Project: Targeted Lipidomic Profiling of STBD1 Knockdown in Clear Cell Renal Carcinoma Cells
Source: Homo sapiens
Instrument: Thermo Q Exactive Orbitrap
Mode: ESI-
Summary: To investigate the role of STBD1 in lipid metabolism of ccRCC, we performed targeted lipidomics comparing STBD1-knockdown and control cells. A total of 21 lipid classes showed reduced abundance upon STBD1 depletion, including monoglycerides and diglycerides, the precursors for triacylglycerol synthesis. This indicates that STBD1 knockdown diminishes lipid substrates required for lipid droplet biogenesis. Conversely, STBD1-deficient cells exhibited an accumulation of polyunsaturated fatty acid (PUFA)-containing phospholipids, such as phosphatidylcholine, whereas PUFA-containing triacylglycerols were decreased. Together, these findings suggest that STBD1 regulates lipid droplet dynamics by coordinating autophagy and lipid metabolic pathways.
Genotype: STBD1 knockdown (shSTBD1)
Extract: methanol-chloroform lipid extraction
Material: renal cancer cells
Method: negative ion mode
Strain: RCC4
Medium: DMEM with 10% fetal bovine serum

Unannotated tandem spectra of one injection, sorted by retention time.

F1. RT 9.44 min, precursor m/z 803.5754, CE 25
MZ = { 255.2327, 279.2328, 281.2481, 561.6289, 607.3923, 744.5455 };
int = { 617, 506, 1000, 412, 388, 434 };

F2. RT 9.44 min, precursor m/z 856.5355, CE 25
MZ = { 78.9568, 96.9588, 96.9682, 172.0814, 206.1385, 228.2375, 283.2644, 554.6206, 580.0890, 580.1663, 646.4010 };
int = { 301, 850, 1000, 86, 78, 69, 73, 67, 147, 147, 66 };

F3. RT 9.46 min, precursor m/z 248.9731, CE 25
MZ = { 248.9192, 248.9732, 249.0268 };
int = { 7, 1000, 7 };

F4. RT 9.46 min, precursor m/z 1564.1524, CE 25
MZ = { 82.7300, 255.2329, 281.2486, 480.3094, 744.5552 };
int = { 63, 511, 1000, 53, 909 };

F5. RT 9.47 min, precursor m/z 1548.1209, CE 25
MZ = { 77.9471, 78.9575, 97.4739, 97.4808, 152.9945, 281.2473, 283.2638, 345.2808, 417.2407, 419.2572, 437.2658, 701.5135, 769.6168, 788.5453 };
int = { 61, 104, 118, 292, 305, 287, 700, 50, 146, 624, 223, 1000, 50, 506 };

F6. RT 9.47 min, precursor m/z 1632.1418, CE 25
MZ = { 97.4796, 112.9843, 281.2488, 744.5579, 745.5565 };
int = { 135, 1000, 78, 72, 51 };

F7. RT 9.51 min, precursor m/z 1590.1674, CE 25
MZ = { 97.4793, 255.2329, 281.2485, 744.5562, 770.5726 };
int = { 76, 152, 1000, 352, 320 };

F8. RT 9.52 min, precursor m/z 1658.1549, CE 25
MZ = { 84.3488, 89.9164, 90.0857, 92.9760, 94.5082, 97.4734, 97.4799, 112.9843, 151.1088, 152.7234, 184.4742, 281.2492, 1007.5203, 1493.4001 };
int = { 50, 49, 52, 50, 49, 104, 193, 1000, 56, 54, 54, 173, 59, 57 };

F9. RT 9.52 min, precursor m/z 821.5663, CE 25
MZ = { 116.9180, 281.2488, 282.2525, 771.5793, 786.0143 };
int = { 76, 1000, 614, 164, 98 };

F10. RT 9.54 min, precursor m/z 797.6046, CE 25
MZ = { 241.2174, 255.2326, 256.2365, 281.2497, 282.2516, 288.2927, 466.2924, 737.5834, 745.5555 };
int = { 325, 88, 61, 149, 119, 1000, 51, 316, 126 };

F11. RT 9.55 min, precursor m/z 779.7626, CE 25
MZ = { 227.2017, 255.2329, 256.2365, 719.5435 };
int = { 63, 1000, 658, 450 };

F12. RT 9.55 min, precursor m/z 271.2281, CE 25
MZ = { 127.0123, 240.0252, 253.1804, 271.2271 };
int = { 126, 136, 168, 1000 };

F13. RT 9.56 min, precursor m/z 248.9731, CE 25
MZ = { 248.9193, 248.9732, 249.0157, 249.0269 };
int = { 8, 1000, 7, 6 };

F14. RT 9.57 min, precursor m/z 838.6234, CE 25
MZ = { 255.2328, 301.2180, 778.5928 };
int = { 1000, 112, 397 };

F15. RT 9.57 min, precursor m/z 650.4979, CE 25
MZ = { 97.4761, 112.9844 };
int = { 145, 1000 };

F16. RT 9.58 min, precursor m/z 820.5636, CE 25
MZ = { 281.2487, 506.3260, 770.5674 };
int = { 1000, 54, 201 };

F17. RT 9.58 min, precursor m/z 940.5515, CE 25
MZ = { 112.9844, 180.9727 };
int = { 1000, 55 };

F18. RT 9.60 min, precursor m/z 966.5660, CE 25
MZ = { 112.9844, 180.9727 };
int = { 1000, 65 };

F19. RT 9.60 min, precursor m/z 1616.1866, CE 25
MZ = { 97.4788, 281.2487, 282.2515, 770.5690, 771.5739 };
int = { 164, 1000, 228, 392, 311 };

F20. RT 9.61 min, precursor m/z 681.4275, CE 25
MZ = { 103.9186, 120.9069, 397.1915, 493.7621, 580.0762, 635.4205, 681.4279 };
int = { 1000, 357, 599, 346, 749, 525, 409 };

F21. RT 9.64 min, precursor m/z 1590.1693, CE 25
MZ = { 97.4745, 97.4811, 255.2339, 274.7480, 281.2488, 386.6482, 744.5575, 770.5694, 1251.9546 };
int = { 72, 96, 163, 41, 1000, 40, 402, 293, 44 };

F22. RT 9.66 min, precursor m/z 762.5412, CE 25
MZ = { 83.9093, 253.2169, 255.2327, 270.9781, 283.2432, 327.1998, 327.2314, 329.2487, 450.3012, 452.3160, 601.3102, 621.0518, 702.5449, 762.5489 };
int = { 63, 464, 97, 66, 117, 73, 343, 1000, 139, 136, 67, 68, 192, 354 };

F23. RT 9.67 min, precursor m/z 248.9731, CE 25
MZ = { 248.9196, 248.9314, 248.9732, 249.0159, 249.0267 };
int = { 6, 6, 1000, 6, 7 };

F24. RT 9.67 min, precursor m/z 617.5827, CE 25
MZ = { 76.8614, 97.4772, 209.2868, 254.5463, 370.0654, 571.5760 };
int = { 173, 670, 158, 170, 182, 1000 };

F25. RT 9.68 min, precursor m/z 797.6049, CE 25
MZ = { 241.2170, 281.2482, 282.2512, 288.2927, 502.5364, 737.5877 };
int = { 421, 73, 61, 1000, 40, 304 };

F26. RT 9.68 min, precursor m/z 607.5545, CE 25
MZ = { 178.9788, 184.1669, 186.1185, 210.2515, 331.7473, 579.4440 };
int = { 794, 760, 982, 1000, 805, 819 };

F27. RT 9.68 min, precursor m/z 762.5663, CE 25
MZ = { 88.0878, 253.2172, 255.2325, 283.2411, 299.1440, 301.0637, 327.2323, 329.2491, 343.2621, 419.2545, 450.2962, 452.3152, 675.4899, 702.5432 };
int = { 81, 540, 126, 172, 87, 79, 465, 1000, 91, 106, 214, 122, 121, 363 };

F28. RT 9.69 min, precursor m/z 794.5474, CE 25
MZ = { 76.9129, 117.1105, 211.9822, 255.2331, 269.2479, 270.2523, 281.2486, 283.2634, 303.2328, 579.9573, 580.0508, 580.1274, 726.5552, 744.5507 };
int = { 59, 55, 54, 559, 67, 90, 1000, 70, 135, 70, 128, 81, 89, 428 };

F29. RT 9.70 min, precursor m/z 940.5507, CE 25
MZ = { 112.9844, 180.9727 };
int = { 1000, 67 };

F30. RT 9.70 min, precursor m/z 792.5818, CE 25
MZ = { 255.2329, 269.2488, 279.2323, 281.2482, 303.2346, 305.2484, 329.2459, 331.2651, 357.2802, 418.2753, 436.2837, 480.3092, 724.5303, 732.5527 };
int = { 531, 908, 80, 46, 74, 1000, 50, 123, 97, 57, 89, 54, 368, 452 };
